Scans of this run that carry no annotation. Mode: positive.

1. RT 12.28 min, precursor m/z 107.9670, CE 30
55.0032, 450 / 58.0814, 477 / 80.0494, 1000 / 96.0823, 473

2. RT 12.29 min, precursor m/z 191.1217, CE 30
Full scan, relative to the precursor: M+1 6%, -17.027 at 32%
72.9275, 656 / 105.9634, 1000 / 122.1137, 581 / 125.9729, 693

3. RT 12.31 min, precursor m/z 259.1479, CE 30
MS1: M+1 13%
51.2885, 57 / 122.4662, 60 / 154.9694, 1000 / 219.4202, 96

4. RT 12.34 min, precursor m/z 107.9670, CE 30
52.5781, 666 / 53.6451, 685 / 56.5282, 734 / 66.1615, 671 / 80.0493, 1000

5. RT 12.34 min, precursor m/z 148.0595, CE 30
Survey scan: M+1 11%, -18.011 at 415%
73.1582, 532 / 84.0447, 1000 / 97.9685, 531 / 100.5288, 494 / 117.3703, 537

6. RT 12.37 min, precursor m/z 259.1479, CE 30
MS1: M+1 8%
62.9819, 113 / 63.4430, 70 / 84.7344, 72 / 154.9694, 1000 / 191.2621, 70

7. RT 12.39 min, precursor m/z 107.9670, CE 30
50.3530, 540 / 59.6002, 574 / 72.6059, 553 / 80.0496, 1000 / 89.2135, 570 / 90.6421, 542 / 104.6215, 640 / 105.1595, 629

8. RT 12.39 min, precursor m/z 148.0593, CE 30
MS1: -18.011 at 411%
50.7300, 518 / 67.4145, 536 / 84.0444, 1000 / 103.8554, 521 / 114.7542, 613

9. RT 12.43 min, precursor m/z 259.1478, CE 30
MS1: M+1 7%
50.5127, 54 / 53.6468, 61 / 61.5119, 58 / 62.9819, 74 / 154.9694, 1000 / 172.6659, 68 / 217.3267, 91

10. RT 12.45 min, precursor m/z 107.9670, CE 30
52.9725, 499 / 80.0496, 1000 / 82.8983, 498

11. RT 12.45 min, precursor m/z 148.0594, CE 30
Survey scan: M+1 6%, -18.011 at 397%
63.0065, 807 / 84.0449, 954 / 148.0595, 1000

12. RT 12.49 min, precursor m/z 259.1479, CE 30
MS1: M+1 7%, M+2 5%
50.9600, 52 / 62.9822, 67 / 154.9694, 1000 / 220.1266, 84

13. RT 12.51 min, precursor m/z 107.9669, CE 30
50.7150, 912 / 81.7648, 1000 / 82.4284, 938

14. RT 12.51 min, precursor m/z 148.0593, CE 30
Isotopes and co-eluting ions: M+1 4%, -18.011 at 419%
84.0444, 805 / 135.9515, 735 / 148.0601, 1000

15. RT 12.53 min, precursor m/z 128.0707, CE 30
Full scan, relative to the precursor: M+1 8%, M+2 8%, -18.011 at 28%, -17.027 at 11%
82.0654, 586 / 128.0708, 1000

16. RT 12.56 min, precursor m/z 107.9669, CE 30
61.3217, 676 / 74.1440, 722 / 80.0494, 1000 / 80.5285, 706 / 97.8893, 692 / 104.6530, 657

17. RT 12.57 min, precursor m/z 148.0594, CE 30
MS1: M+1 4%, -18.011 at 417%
82.0652, 747 / 84.0444, 785 / 142.1114, 562 / 148.0592, 1000

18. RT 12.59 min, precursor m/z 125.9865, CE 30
84.9598, 1000 / 101.0896, 76 / 102.9702, 116

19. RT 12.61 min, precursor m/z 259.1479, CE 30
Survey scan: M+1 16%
62.9821, 89 / 154.9691, 1000 / 181.9828, 62 / 241.0521, 68

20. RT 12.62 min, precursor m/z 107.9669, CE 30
80.0495, 1000

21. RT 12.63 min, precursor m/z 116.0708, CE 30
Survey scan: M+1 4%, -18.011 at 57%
70.0653, 1000 / 116.0707, 260

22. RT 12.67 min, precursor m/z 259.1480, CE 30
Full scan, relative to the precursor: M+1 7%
62.9821, 83 / 98.6106, 58 / 104.2108, 67 / 154.9694, 1000 / 217.5661, 132

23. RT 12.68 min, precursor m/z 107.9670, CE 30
53.8494, 639 / 80.0495, 1000 / 92.4048, 725

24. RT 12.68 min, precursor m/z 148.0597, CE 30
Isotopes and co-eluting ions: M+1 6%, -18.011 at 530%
80.4292, 842 / 84.0446, 1000 / 96.8132, 727 / 142.4068, 742 / 148.0605, 819

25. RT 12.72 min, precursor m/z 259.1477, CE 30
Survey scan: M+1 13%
52.0950, 61 / 86.6356, 64 / 125.5340, 65 / 136.2014, 93 / 154.9692, 1000 / 177.9334, 61 / 204.3714, 66 / 218.4419, 151 / 218.4619, 82

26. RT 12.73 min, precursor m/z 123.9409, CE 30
78.0224, 579 / 96.0446, 1000

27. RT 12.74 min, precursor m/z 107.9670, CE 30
55.8377, 575 / 58.4037, 584 / 69.3791, 755 / 80.0492, 1000 / 102.5137, 687

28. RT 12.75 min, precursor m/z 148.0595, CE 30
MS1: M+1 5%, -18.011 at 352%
52.9840, 350 / 53.9953, 391 / 55.0544, 488 / 72.9590, 425 / 84.0444, 1000 / 142.1424, 436 / 148.0598, 517

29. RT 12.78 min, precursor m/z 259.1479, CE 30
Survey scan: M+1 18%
59.6370, 49 / 62.9822, 58 / 73.4084, 49 / 88.6602, 51 / 99.9618, 53 / 104.7533, 46 / 113.6506, 47 / 127.7877, 58 / 154.9693, 1000 / 183.2518, 56 / 191.4690, 60

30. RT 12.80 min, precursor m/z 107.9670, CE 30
68.4346, 742 / 80.0496, 1000

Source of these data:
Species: Arabidopsis thaliana
Mass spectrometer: Thermo Q Exactive HF hybrid Orbitrap
Method: HILIC amide, positive mode
Material: plant tissue
Project: Arabidopsis Nit1 knockout metabolomics
Repository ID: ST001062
